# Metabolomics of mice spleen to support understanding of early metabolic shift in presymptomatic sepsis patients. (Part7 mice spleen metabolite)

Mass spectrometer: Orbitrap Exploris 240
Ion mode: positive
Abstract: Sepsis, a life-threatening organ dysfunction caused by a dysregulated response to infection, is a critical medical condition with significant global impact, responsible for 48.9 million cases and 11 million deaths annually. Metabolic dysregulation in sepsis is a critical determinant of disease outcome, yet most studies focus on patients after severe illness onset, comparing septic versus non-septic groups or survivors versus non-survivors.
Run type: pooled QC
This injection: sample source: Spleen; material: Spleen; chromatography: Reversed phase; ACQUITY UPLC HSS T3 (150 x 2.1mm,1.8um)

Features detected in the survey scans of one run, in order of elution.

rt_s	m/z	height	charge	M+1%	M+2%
439	109.101	3.4e5	-	-	-
440	172.133	1.6e6	-	-	-
440	227.125	1.4e6	-	-	-
440	155.107	8.6e5	-	-	-
440	195.099	6.5e5	-	-	-
440	173.117	3.5e5	-	-	-
440	213.160	8.5e5	-	-	-
441	129.091	7.6e5	-	-	-
442	198.149	1.1e6	-	-	-
442	780.603	7.3e5	-	-	-
442	776.252	4.6e5	-	-	-
442	88.076	4.0e5	-	-	-
442	651.367	2.7e6	3	94	-
442	780.199	1.1e6	-	-	-
442	779.999	1.0e6	-	-	-
442	780.401	8.1e5	-	-	-
442	186.149	5.6e5	-	-	-
442	779.803	3.8e5	-	-	-
443	255.207	2.6e6	-	-	-
443	89.071	1.5e6	-	-	-
443	177.127	7.6e5	-	-	-
443	974.746	3.5e5	-	-	-
444	222.146	2.1e6	-	-	-
444	183.138	1.0e6	-	-	-
444	207.159	8.8e5	-	-	-
444	201.149	5.9e5	-	-	-
444	85.065	3.8e5	-	-	-
444	199.181	3.2e5	-	-	-
444	90.977	3.0e5	-	-	-
444	261.127	2.3e6	-	-	-
444	225.043	1.4e6	-	-	-
444	95.085	1.0e6	-	-	-
444	151.096	4.3e5	-	-	-
445	479.321	1.5e6	-	-	-
445	900.115	1.2e6	-	-	-
446	766.952	2.9e6	-	-	-
446	828.508	2.2e6	-	-	-
446	739.598	2.1e6	-	-	-
446	796.721	1.9e6	-	-	-
446	862.736	1.8e6	-	-	-
446	739.633	1.6e6	-	-	-
446	828.427	1.5e6	-	-	-
446	862.694	1.5e6	-	-	-
446	862.947	1.4e6	-	-	-
446	796.682	1.3e6	-	-	-
446	796.257	1.3e6	-	-	-
446	739.776	1.2e6	-	-	-
446	798.600	1.0e6	-	-	-
446	830.546	7.4e5	-	-	-
446	828.268	2.7e6	-	-	-
446	862.819	2.7e6	-	-	-
446	862.779	2.7e6	-	-	-
446	828.146	2.6e6	-	-	-
446	862.864	2.5e6	-	-	-
446	828.348	2.4e6	-	-	-
446	796.604	2.2e6	-	-	-
446	766.915	2.2e6	-	-	-
446	768.988	2.2e6	1	39	-
446	350.181	2.2e6	-	-	-
446	796.797	1.9e6	2	71	-
446	714.198	1.8e6	-	-	-
446	828.187	1.6e6	-	-	-
446	355.136	1.5e6	-	-	-
446	941.304	1.4e6	-	-	-
446	828.945	1.4e6	-	-	-
446	739.705	1.3e6	-	-	-
446	767.804	1.2e6	-	-	-
446	767.362	1.2e6	-	-	-
446	862.574	1.1e6	3	149	-
446	766.841	1.1e6	-	-	-
446	941.027	1.1e6	-	-	-
446	767.287	1.1e6	-	-	-
446	739.490	1.0e6	-	-	-
446	798.487	9.9e5	-	-	-
446	796.915	7.3e5	3	156	-
446	767.213	6.8e5	-	-	-
446	900.376	6.4e5	-	-	-
446	768.838	5.9e5	-	-	-
447	814.690	2.9e6	-	-	-
447	828.467	2.6e6	-	-	-
447	941.074	2.2e6	-	-	-
447	739.813	2.1e6	-	-	-
447	202.078	2.1e6	-	-	-
447	739.562	2.1e6	-	-	-
447	862.652	2.1e6	-	-	-
447	814.440	1.8e6	-	-	-
447	651.753	1.8e6	-	-	-
447	829.066	1.4e6	-	-	-
447	769.025	1.1e6	-	-	-
447	900.335	1.1e6	-	-	-
447	825.424	9.3e5	-	-	-
447	862.527	8.0e5	-	-	-
447	799.752	6.8e5	-	-	-
447	828.706	6.6e5	-	-	-
447	203.086	6.4e5	-	-	-
447	795.177	5.9e5	-	-	-
447	829.746	5.2e5	-	-	-
448	566.112	2.7e6	-	-	-
448	739.740	2.0e6	-	-	-
448	652.355	1.8e6	-	-	-
448	942.178	1.1e6	3	161	-
448	767.879	1.1e6	-	-	-
448	565.711	2.2e6	-	-	-
448	807.445	2.1e6	3	150	-
448	566.313	1.6e6	-	-	-
448	309.227	1.4e6	-	-	-
449	255.157	5.2e5	-	-	-
450	771.437	2.6e6	-	-	-
450	642.364	1.8e6	-	-	-
450	643.032	1.7e6	-	-	-
450	167.107	4.3e5	-	-	-
450	563.510	2.6e6	-	-	-
450	770.636	2.0e6	1	60	-
450	78.182	1.6e6	-	-	-
450	709.129	1.3e6	-	-	-
450	717.114	1.2e6	2	73	-
450	716.863	1.0e6	-	-	-
450	708.879	1.0e6	2	118	-
450	945.505	7.0e5	-	-	-
451	965.744	1.9e6	-	-	-
451	965.493	1.8e6	2	76	-
451	966.247	7.7e5	-	-	-
451	772.797	6.4e5	-	-	-
451	965.242	5.8e5	-	-	-
452	856.801	7.6e5	-	-	-
452	155.107	6.7e5	-	-	-
452	293.196	4.9e5	-	-	-
454	212.164	1.2e6	-	-	-
454	158.027	1.9e6	-	-	-
454	236.072	1.8e6	-	-	-
454	141.000	5.2e5	-	-	-
455	268.188	9.0e5	-	-	-
455	197.151	7.0e5	-	-	-
455	109.065	5.7e5	-	-	-
455	151.112	3.5e5	-	-	-
456	287.149	2.1e6	-	-	-
456	214.180	1.8e6	-	-	-
456	236.162	6.4e5	-	-	-
456	891.489	3.6e5	3	110	-
456	179.143	3.1e5	-	-	-
456	207.138	2.1e6	-	-	-
456	247.131	9.7e5	-	-	-
456	772.470	5.0e5	-	-	-
457	203.128	1.2e6	-	-	-
457	216.196	8.1e5	-	-	-
457	225.110	5.2e5	-	-	-
457	217.143	4.2e5	-	-	-
457	238.178	4.1e5	-	-	-
457	185.117	4.1e5	-	-	-
458	181.122	1.0e6	-	-	-
458	483.304	8.4e5	-	-	-
458	461.291	7.3e5	-	-	-
458	669.370	6.3e5	-	-	-
458	439.278	6.1e5	-	-	-
458	669.119	4.9e5	-	-	-
458	685.881	4.7e5	-	-	-
458	213.149	2.9e5	-	-	-
458	505.317	8.3e5	-	-	-
459	570.423	1.9e6	-	-	-
459	381.254	1.1e6	-	-	-
459	549.343	8.5e5	-	-	-
459	527.330	7.5e5	-	-	-
459	628.854	6.7e5	-	-	-
459	628.603	6.4e5	-	-	-
460	820.053	2.8e6	-	-	-
460	683.378	2.8e6	3	98	-
460	87.044	2.6e6	-	-	-
460	819.853	2.0e6	-	-	-
460	820.253	1.9e6	-	-	-
460	683.880	1.9e6	-	-	-
460	820.454	1.4e6	-	-	-
460	205.143	1.3e6	-	-	-
460	683.211	1.1e6	-	-	-
460	819.653	8.8e5	1	71	-
460	837.802	3.6e5	-	-	-
460	223.132	3.3e5	-	-	-
460	332.161	2.5e6	1	17	-
460	257.222	1.3e6	-	-	-
460	337.116	7.6e5	-	-	-
460	241.141	6.7e5	-	-	-
460	315.134	6.7e5	-	-	-
460	144.138	6.6e5	-	-	-
460	186.149	6.2e5	-	-	-
460	187.133	4.6e5	-	-	-
460	201.148	3.7e5	-	-	-
460	169.122	3.4e5	-	-	-
460	137.096	3.1e5	-	-	-
460	209.115	2.8e5	-	-	-
461	163.075	9.0e5	-	-	-
461	384.296	4.7e5	-	-	-
461	367.269	4.3e5	-	-	-
461	245.175	3.3e5	-	-	-
461	261.110	2.9e5	-	-	-
463	259.238	1.5e6	-	-	-
464	266.173	2.7e6	-	-	-
464	217.122	1.1e6	-	-	-
464	200.164	4.7e5	-	-	-
464	249.185	3.1e5	-	-	-
464	299.062	1.6e6	-	-	-
464	495.224	1.3e6	-	-	-
